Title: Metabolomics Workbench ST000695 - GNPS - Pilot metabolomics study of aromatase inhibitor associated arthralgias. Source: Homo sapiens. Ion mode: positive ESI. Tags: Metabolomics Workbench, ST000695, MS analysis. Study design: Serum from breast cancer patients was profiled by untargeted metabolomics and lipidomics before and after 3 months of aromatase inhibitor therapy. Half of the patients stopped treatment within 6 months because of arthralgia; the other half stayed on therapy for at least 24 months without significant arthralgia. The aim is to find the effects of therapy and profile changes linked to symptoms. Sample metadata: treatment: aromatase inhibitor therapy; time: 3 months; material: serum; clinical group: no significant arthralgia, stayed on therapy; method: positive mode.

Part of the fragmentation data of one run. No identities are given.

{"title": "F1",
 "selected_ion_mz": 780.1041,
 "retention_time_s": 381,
 "ms2": {"760.573": 485, "759.570": 1000, "758.567": 654, "721.474": 42, "597.486": 35, "185.076": 65, "184.073": 528}}

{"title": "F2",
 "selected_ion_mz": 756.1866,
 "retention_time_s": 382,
 "ms2": {"754.101": 20, "732.569": 50, "185.074": 58, "184.073": 1000, "86.096": 22}}

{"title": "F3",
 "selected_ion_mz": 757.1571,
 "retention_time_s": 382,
 "ms2": {"755.533": 135, "696.485": 56, "185.075": 99, "184.073": 1000}}

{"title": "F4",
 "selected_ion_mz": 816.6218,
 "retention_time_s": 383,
 "ms2": {"816.618": 149, "758.567": 1000, "184.073": 137}}

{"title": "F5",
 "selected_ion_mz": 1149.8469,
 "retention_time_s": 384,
 "ms2": {"1149.841": 38, "783.568": 250, "782.568": 485, "781.549": 29, "780.547": 26, "760.574": 40, "759.570": 568, "758.568": 1000, "184.073": 99}}

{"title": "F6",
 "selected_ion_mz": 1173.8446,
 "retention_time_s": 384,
 "ms2": {"1173.845": 317, "830.565": 189, "808.580": 494, "783.568": 329, "782.566": 1000, "781.549": 284, "780.547": 404, "759.575": 325, "758.565": 888, "184.073": 181}}

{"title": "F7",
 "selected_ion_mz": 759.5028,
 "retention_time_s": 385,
 "ms2": {"757.131": 140, "497.342": 28, "496.338": 22, "185.076": 427, "184.073": 1000, "125.000": 73, "86.098": 34}}

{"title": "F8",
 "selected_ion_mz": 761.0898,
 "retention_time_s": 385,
 "ms2": {"759.567": 28, "186.077": 129, "185.075": 274, "184.073": 1000, "125.000": 29}}

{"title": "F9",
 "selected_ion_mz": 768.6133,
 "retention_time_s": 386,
 "ms2": {"761.574": 74, "760.570": 212, "759.568": 243, "758.564": 110, "751.545": 68, "579.531": 1000, "184.072": 87}}

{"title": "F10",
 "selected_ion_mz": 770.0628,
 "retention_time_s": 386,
 "ms2": {"770.063": 195, "759.565": 904, "758.562": 1000, "722.475": 118, "721.473": 172, "598.485": 87, "597.481": 146, "581.542": 152, "580.535": 562, "184.072": 545}}

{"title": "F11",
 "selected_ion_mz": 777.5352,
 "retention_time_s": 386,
 "ms2": {"777.540": 1000, "758.571": 152, "758.538": 28, "737.433": 47, "649.422": 51, "605.544": 42, "575.505": 42, "502.327": 135, "478.329": 116, "184.072": 47}}

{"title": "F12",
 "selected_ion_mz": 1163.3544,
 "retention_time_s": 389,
 "ms2": {"809.583": 189, "808.582": 182, "785.585": 254, "784.581": 1000, "783.572": 166, "782.567": 175, "760.571": 165, "759.570": 505, "758.567": 964, "184.072": 144}}

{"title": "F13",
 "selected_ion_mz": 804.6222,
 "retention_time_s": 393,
 "ms2": {"785.592": 104, "785.564": 67, "784.582": 1000, "783.569": 262, "782.567": 375, "746.567": 817, "745.472": 202, "621.482": 296, "528.336": 53, "184.073": 640}}

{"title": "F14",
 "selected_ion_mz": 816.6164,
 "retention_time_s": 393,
 "ms2": {"808.583": 34, "758.568": 1000, "184.073": 152}}

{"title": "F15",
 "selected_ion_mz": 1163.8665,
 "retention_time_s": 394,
 "ms2": {"786.591": 40, "785.585": 595, "784.582": 1000, "760.582": 29, "759.572": 243, "758.565": 489, "184.073": 113}}

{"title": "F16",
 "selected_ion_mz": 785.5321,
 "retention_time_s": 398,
 "ms2": {"783.057": 113, "185.076": 365, "184.073": 1000, "125.000": 51}}

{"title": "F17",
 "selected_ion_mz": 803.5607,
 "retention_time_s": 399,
 "ms2": {"803.556": 1000, "785.586": 85, "784.589": 156, "763.460": 53, "758.554": 64, "745.606": 40, "528.341": 61, "502.327": 28, "478.327": 72, "184.073": 139}}

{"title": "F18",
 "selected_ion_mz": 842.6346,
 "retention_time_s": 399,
 "ms2": {"842.637": 142, "784.583": 1000, "184.073": 102}}

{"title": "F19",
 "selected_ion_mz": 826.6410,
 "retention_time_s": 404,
 "ms2": {"826.639": 154, "768.588": 1000, "184.073": 113}}

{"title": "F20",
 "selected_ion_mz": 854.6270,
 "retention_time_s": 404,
 "ms2": {"854.630": 230, "796.580": 1000, "184.072": 100}}

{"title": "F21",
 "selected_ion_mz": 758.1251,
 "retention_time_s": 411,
 "ms2": {"184.073": 1000, "124.999": 21}}

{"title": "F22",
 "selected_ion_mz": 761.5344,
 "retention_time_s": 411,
 "ms2": {"759.142": 148, "497.343": 27, "496.339": 21, "185.076": 414, "184.073": 1000, "125.000": 69, "86.098": 32}}

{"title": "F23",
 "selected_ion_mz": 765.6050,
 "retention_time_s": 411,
 "ms2": {"765.598": 1000, "761.582": 118, "706.497": 11, "624.505": 31, "580.537": 165, "579.527": 17, "187.079": 19, "186.076": 69, "185.076": 48, "184.073": 103}}

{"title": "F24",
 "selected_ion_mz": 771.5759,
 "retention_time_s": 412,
 "ms2": {"763.589": 71, "762.593": 70, "761.585": 91, "760.582": 1000, "723.490": 147, "630.544": 42, "599.501": 102, "577.511": 43, "185.076": 82, "184.073": 697}}

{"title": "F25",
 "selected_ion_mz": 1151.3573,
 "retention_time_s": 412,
 "ms2": {"1151.362": 433, "783.577": 97, "783.552": 52, "782.566": 1000, "781.566": 34, "761.584": 137, "760.586": 982, "723.488": 66, "599.515": 35, "184.073": 100}}

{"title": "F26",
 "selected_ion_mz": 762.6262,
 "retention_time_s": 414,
 "ms2": {"760.143": 52, "186.078": 140, "185.077": 358, "184.074": 1000, "125.000": 26}}

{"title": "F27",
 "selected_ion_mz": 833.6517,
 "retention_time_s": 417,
 "ms2": {"811.597": 50, "810.601": 75, "774.510": 1000, "773.507": 79, "650.518": 877, "649.515": 142, "628.531": 71, "184.073": 74}}

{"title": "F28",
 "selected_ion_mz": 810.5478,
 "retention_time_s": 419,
 "ms2": {"807.998": 206, "526.329": 28, "524.370": 67, "506.357": 20, "184.962": 55, "184.073": 1000, "125.000": 78, "86.098": 38}}

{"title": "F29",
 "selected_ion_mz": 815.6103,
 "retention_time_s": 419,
 "ms2": {"815.612": 1000, "811.615": 11, "810.603": 265, "798.580": 9, "786.599": 186, "757.618": 12, "187.080": 12, "186.079": 35, "185.076": 38, "184.073": 168}}

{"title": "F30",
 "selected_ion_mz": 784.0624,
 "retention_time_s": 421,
 "ms2": {"763.595": 30, "762.594": 55, "761.584": 44, "760.576": 39, "185.075": 41, "184.073": 1000, "125.000": 27}}

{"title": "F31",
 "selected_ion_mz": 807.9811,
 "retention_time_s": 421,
 "ms2": {"788.604": 175, "787.602": 1000, "786.600": 926, "749.508": 35, "625.517": 23, "185.075": 41, "184.073": 518}}

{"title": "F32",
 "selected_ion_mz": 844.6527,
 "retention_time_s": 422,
 "ms2": {"844.653": 142, "786.599": 1000, "184.073": 111}}

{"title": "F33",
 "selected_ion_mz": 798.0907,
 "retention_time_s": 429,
 "ms2": {"798.087": 163, "787.602": 343, "786.601": 505, "782.569": 38, "760.586": 39, "750.511": 45, "749.512": 70, "625.525": 56, "185.077": 61, "184.074": 1000}}

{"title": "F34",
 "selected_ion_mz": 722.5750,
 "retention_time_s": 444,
 "ms2": {"581.540": 1000, "580.536": 133, "579.531": 87}}

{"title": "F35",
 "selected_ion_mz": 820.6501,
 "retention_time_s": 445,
 "ms2": {"762.598": 1000, "184.073": 256}}

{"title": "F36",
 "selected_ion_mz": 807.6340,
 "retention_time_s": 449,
 "ms2": {"807.630": 1000, "788.613": 14, "762.600": 11, "748.559": 177, "624.568": 116, "506.360": 6, "504.342": 7, "184.073": 22}}

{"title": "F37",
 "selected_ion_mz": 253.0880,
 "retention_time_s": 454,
 "ms2": {"253.091": 110, "195.036": 1000, "134.979": 44, "116.968": 618, "114.953": 22, "88.937": 21, "59.063": 383}}

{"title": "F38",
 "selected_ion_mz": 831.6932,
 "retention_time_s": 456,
 "ms2": {"831.693": 1000, "773.645": 710, "184.074": 305}}

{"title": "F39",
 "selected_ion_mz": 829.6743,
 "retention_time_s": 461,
 "ms2": {"829.675": 1000, "822.650": 15, "811.682": 14, "794.650": 16, "771.612": 19, "763.584": 14, "667.639": 73, "649.632": 39, "617.994": 22, "184.073": 194}}

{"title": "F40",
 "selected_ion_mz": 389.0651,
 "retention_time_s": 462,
 "ms2": {"389.064": 68, "371.053": 210, "195.036": 1000, "134.979": 38, "116.968": 258}}

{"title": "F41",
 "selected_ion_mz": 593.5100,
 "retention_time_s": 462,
 "ms2": {"593.510": 833, "575.541": 484, "575.493": 1000, "399.251": 173, "313.272": 151, "311.252": 25, "262.254": 93, "237.226": 22, "195.035": 190, "121.102": 63}}

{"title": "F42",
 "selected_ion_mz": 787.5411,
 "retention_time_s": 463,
 "ms2": {"195.036": 266, "185.076": 87, "184.073": 1000}}

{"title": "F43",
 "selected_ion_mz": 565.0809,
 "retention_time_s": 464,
 "ms2": {"565.077": 92, "371.054": 1000, "353.049": 55, "329.008": 144, "327.335": 27, "310.995": 88, "310.311": 59, "282.282": 83, "268.950": 30, "195.037": 268}}

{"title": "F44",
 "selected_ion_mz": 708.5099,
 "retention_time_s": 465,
 "ms2": {"708.512": 1000, "667.234": 300, "663.456": 696, "651.235": 26, "607.390": 353, "551.327": 219, "495.262": 190, "439.199": 14}}

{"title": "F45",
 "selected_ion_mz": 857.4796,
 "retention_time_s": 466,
 "ms2": {"857.480": 1000, "799.661": 355, "798.622": 22, "797.667": 15, "641.505": 44, "195.036": 611, "184.072": 88, "134.978": 13, "116.968": 18}}

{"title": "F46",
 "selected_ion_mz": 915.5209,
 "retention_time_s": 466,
 "ms2": {"915.534": 24, "857.461": 48, "833.643": 95, "721.562": 116, "721.504": 1000, "253.089": 334, "195.036": 136, "59.062": 42}}

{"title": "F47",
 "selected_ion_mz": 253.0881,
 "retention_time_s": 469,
 "ms2": {"253.091": 121, "195.036": 1000, "134.978": 52, "116.968": 604, "114.954": 31, "88.938": 27, "59.063": 424}}

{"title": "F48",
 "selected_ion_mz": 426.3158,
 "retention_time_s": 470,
 "ms2": {"426.318": 1000, "417.316": 112, "409.282": 242, "336.859": 17, "285.192": 22, "264.265": 71, "240.030": 24, "222.020": 23, "162.946": 64, "101.059": 116}}

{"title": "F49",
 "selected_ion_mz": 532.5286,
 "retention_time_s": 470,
 "ms2": {"532.530": 1000, "515.421": 102, "515.377": 32, "502.333": 38, "333.307": 65, "195.034": 165, "151.095": 377, "143.015": 42, "116.969": 34, "89.060": 85}}

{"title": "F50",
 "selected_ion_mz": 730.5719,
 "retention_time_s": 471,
 "ms2": {"730.571": 1000, "712.566": 31, "589.558": 137, "571.547": 20, "462.305": 17, "392.292": 154, "339.288": 486, "307.296": 19, "294.325": 17, "184.074": 54}}

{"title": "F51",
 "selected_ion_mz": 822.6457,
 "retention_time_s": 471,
 "ms2": {"822.638": 1000, "809.648": 122, "776.586": 21, "764.618": 28, "763.581": 61, "750.571": 25, "652.607": 17, "639.586": 25, "626.584": 10, "184.073": 115}}

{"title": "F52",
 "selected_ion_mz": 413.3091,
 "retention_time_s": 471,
 "ms2": {"413.313": 1000, "404.308": 210, "396.271": 146, "353.037": 153, "311.016": 372, "293.007": 949, "250.998": 218, "232.982": 877, "219.023": 97, "148.888": 133}}

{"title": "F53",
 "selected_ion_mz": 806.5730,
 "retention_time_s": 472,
 "ms2": {"806.575": 1000, "787.657": 43, "777.114": 50, "748.619": 220, "665.588": 132, "623.502": 99, "604.588": 33, "446.336": 38, "361.275": 31, "184.074": 180}}

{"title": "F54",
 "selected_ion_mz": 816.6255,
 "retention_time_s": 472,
 "ms2": {"798.677": 67, "758.567": 604, "186.078": 226, "185.076": 301, "184.073": 1000}}

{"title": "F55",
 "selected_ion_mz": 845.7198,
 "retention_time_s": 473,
 "ms2": {"845.719": 134, "787.666": 1000, "787.599": 34, "184.073": 164}}

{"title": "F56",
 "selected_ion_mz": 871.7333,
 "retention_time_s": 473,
 "ms2": {"871.737": 119, "813.682": 1000, "813.614": 28, "184.074": 158}}

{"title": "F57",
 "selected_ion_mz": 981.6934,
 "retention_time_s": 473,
 "ms2": {"981.694": 211, "787.669": 1000, "184.073": 136}}

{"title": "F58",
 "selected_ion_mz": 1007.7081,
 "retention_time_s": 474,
 "ms2": {"1007.713": 205, "813.682": 1000, "184.073": 108}}

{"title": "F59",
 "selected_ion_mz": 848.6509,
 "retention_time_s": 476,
 "ms2": {"848.647": 1000, "790.628": 190, "789.645": 7, "789.588": 6, "371.099": 6, "355.067": 6, "184.073": 116}}

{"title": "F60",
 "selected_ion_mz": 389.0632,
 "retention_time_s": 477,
 "ms2": {"389.065": 68, "371.054": 195, "195.036": 1000, "134.979": 34, "116.968": 268}}

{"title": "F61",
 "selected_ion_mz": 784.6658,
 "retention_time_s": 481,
 "ms2": {"766.651": 1000, "725.508": 43, "622.611": 53, "604.598": 479, "601.511": 45, "588.596": 41, "586.593": 152, "264.268": 184, "236.236": 80, "184.073": 564}}

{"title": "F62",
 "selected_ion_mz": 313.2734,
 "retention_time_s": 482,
 "ms2": {"313.273": 1000, "295.235": 102, "239.238": 61, "239.071": 46, "205.089": 160, "149.023": 351, "91.070": 71, "91.057": 316, "67.056": 32, "57.071": 45}}

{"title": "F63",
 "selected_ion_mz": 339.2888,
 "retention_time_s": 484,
 "ms2": {"339.287": 1000, "219.019": 87, "195.028": 82, "158.995": 146, "135.119": 49, "121.112": 58, "98.978": 47, "97.102": 45, "81.066": 47, "55.058": 70}}

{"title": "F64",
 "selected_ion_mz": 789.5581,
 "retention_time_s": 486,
 "ms2": {"787.193": 21, "195.036": 880, "186.078": 31, "185.076": 109, "184.073": 1000, "116.968": 45}}

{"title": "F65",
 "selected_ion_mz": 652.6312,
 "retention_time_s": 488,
 "ms2": {"652.626": 1000, "634.617": 69, "617.552": 58, "547.468": 228, "407.309": 94, "381.297": 56, "379.284": 62, "355.281": 133, "195.035": 97, "59.063": 114}}

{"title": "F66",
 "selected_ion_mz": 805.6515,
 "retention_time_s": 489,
 "ms2": {"801.683": 361, "787.677": 227, "745.481": 280, "643.554": 130, "643.521": 819, "622.497": 229, "186.078": 351, "185.075": 289, "184.073": 1000, "59.062": 136}}

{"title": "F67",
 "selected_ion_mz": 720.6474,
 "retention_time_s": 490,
 "ms2": {"720.645": 1000, "685.460": 26, "660.506": 75, "660.483": 69, "603.586": 59, "579.532": 375, "339.210": 20, "321.203": 25, "184.068": 36, "100.112": 270}}

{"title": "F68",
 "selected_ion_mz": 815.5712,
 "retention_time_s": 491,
 "ms2": {"815.575": 288, "797.678": 52, "195.035": 1000, "186.078": 47, "185.076": 141, "184.073": 982, "116.967": 54}}

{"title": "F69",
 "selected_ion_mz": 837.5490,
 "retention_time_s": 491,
 "ms2": {"837.559": 385, "823.668": 36, "820.709": 25, "778.597": 135, "654.613": 69, "643.598": 21, "643.527": 1000, "640.601": 37, "217.018": 194, "184.073": 63}}

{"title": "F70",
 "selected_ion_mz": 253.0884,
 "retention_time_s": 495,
 "ms2": {"253.087": 137, "195.035": 1000, "134.978": 52, "116.968": 590, "114.954": 22, "59.063": 338}}

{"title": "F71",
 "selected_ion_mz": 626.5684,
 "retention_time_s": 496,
 "ms2": {"626.569": 353, "609.539": 45, "591.529": 1000, "341.307": 36, "339.289": 304, "327.288": 338, "325.276": 34, "313.271": 33}}

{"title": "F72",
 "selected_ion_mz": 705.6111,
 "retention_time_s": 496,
 "ms2": {"687.459": 212, "670.562": 471, "626.992": 760, "195.036": 160, "186.081": 138, "184.074": 403, "100.097": 81, "60.066": 57, "59.063": 1000}}

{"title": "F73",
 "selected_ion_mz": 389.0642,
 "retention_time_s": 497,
 "ms2": {"389.065": 65, "371.054": 183, "195.036": 1000, "134.979": 38, "116.968": 259}}

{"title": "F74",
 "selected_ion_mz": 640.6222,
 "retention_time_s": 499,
 "ms2": {"640.619": 1000, "623.541": 39, "622.609": 401, "605.538": 676, "604.595": 54, "341.297": 92, "340.292": 121, "339.289": 62, "300.284": 39, "195.035": 57}}

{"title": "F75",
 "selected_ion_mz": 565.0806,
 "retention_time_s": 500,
 "ms2": {"565.085": 83, "371.052": 1000, "353.045": 38, "329.005": 111, "310.998": 52, "268.952": 30, "195.036": 229, "116.969": 28}}

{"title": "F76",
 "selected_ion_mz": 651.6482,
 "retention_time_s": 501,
 "ms2": {"651.654": 1000, "633.615": 7, "593.607": 13, "593.591": 91, "457.307": 17, "310.321": 9, "253.089": 8, "195.035": 65, "59.069": 8, "59.062": 52}}

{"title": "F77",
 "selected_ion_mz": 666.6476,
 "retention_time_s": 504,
 "ms2": {"649.544": 225, "649.300": 185, "648.624": 1000, "648.578": 65, "631.558": 839, "631.425": 69, "395.312": 109, "369.349": 570, "311.293": 627, "59.063": 315}}

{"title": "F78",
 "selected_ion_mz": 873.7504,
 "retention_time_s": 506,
 "ms2": {"873.742": 212, "815.695": 1000, "814.559": 24, "184.072": 163}}

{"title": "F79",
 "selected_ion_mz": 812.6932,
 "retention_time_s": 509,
 "ms2": {"794.678": 1000, "671.618": 26, "650.645": 56, "632.631": 413, "614.620": 119, "511.392": 24, "282.277": 26, "264.267": 206, "184.073": 286}}

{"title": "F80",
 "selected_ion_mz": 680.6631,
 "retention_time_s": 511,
 "ms2": {"680.663": 1000, "663.452": 210, "607.389": 64, "604.601": 40, "575.503": 36, "551.326": 52, "495.262": 51, "409.330": 58, "381.301": 34, "59.063": 144}}

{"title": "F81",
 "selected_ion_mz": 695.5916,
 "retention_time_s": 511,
 "ms2": {"695.582": 812, "678.470": 36, "654.315": 76, "650.642": 39, "650.617": 32, "649.616": 40, "632.638": 119, "580.538": 1000, "264.266": 37, "59.063": 73}}

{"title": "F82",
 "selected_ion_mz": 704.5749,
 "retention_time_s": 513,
 "ms2": {"704.571": 1000, "644.587": 33, "599.519": 54, "521.449": 75, "431.314": 48, "383.317": 198, "287.230": 52, "203.181": 62, "184.073": 249, "145.089": 21}}

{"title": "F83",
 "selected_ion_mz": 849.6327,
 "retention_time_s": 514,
 "ms2": {"849.626": 1000, "790.612": 118, "754.401": 68, "742.373": 58, "724.329": 38, "655.614": 91, "604.584": 58, "219.181": 37, "184.073": 55, "59.063": 107}}

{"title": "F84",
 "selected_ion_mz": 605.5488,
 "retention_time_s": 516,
 "ms2": {"605.551": 1000, "587.596": 41, "587.394": 34, "532.347": 31, "411.051": 112, "265.268": 42, "264.279": 26, "237.238": 63, "236.237": 58, "217.016": 107}}

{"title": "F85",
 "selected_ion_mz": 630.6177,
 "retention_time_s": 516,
 "ms2": {"630.614": 1000, "628.584": 19, "612.614": 98, "600.604": 18, "282.274": 29, "280.267": 16, "264.269": 170, "262.252": 120, "252.272": 18, "250.259": 19}}

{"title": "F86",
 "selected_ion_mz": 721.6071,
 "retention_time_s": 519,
 "ms2": {"721.604": 1000, "604.600": 21, "580.534": 114, "195.035": 11, "59.063": 258}}

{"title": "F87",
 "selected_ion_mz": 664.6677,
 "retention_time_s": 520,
 "ms2": {"664.668": 1000, "647.547": 90, "646.635": 245, "629.557": 48, "629.530": 63, "496.270": 33, "495.278": 40, "280.290": 48, "279.284": 54, "59.064": 89}}

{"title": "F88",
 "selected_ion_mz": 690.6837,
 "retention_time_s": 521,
 "ms2": {"690.681": 1000, "655.536": 61, "632.624": 26, "393.334": 27, "369.358": 8, "369.344": 10, "337.270": 22, "59.063": 127}}

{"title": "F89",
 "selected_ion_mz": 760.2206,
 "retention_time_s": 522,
 "ms2": {"760.220": 1000, "566.112": 32, "505.103": 78, "431.092": 37, "372.055": 81, "371.050": 64, "283.051": 35, "282.053": 52, "281.049": 76, "184.074": 347}}

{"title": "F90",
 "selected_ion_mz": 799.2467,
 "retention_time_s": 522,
 "ms2": {"799.240": 211, "605.072": 195, "587.049": 62, "411.046": 1000, "217.017": 507, "184.074": 52, "59.062": 32}}

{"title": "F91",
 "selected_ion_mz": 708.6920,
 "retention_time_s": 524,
 "ms2": {"708.691": 1000, "691.473": 102, "667.329": 419, "667.230": 258, "663.451": 210, "645.634": 121, "607.389": 209, "549.472": 106, "495.255": 69, "59.063": 110}}

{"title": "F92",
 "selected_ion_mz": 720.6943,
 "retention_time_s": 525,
 "ms2": {"720.694": 1000, "703.542": 17, "703.478": 13, "685.459": 33, "667.462": 32, "661.532": 13, "644.635": 27, "579.531": 337, "184.073": 32, "59.063": 80}}

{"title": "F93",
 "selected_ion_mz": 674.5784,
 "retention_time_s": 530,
 "ms2": {"674.584": 1000, "657.465": 66, "656.636": 58, "656.600": 23, "597.256": 16, "436.348": 18, "389.295": 26, "313.283": 16, "262.248": 26, "59.063": 15}}

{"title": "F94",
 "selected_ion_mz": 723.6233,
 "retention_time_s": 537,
 "ms2": {"723.620": 1000, "706.501": 234, "688.490": 11, "650.657": 12, "632.644": 14, "632.622": 10, "608.571": 14, "580.358": 33, "335.219": 16, "59.063": 150}}

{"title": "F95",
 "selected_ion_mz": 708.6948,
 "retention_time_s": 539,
 "ms2": {"708.694": 1000, "632.630": 44, "603.532": 36, "575.501": 117, "491.409": 13, "437.362": 25, "435.346": 100, "411.346": 78, "409.332": 66, "59.063": 133}}

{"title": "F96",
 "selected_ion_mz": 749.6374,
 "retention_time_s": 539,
 "ms2": {"749.635": 1000, "650.644": 88, "632.632": 312, "614.624": 35, "602.613": 15, "451.367": 11, "433.355": 23, "282.277": 14, "264.267": 82, "59.063": 111}}

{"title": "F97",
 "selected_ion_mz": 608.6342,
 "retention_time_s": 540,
 "ms2": {"608.633": 1000, "591.565": 17, "591.382": 14, "590.625": 268, "340.356": 98, "337.353": 7, "286.309": 35, "268.301": 230, "111.126": 8, "59.062": 12}}

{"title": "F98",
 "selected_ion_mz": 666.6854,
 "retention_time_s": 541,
 "ms2": {"666.682": 1000, "649.283": 57, "648.668": 97, "648.647": 78, "648.626": 85, "631.559": 77, "621.298": 55, "608.623": 55, "369.351": 269, "59.063": 199}}

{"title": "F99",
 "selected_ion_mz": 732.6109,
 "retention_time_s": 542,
 "ms2": {"732.601": 1000, "715.592": 21, "674.622": 24, "549.487": 308, "461.361": 38, "459.353": 29, "459.334": 25, "431.302": 26, "411.339": 29, "184.073": 108}}

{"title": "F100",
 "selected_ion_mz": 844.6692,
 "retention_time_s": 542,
 "ms2": {"786.671": 24, "786.599": 455, "672.636": 28, "632.634": 67, "237.083": 20, "195.035": 1000, "184.072": 269, "116.967": 51}}
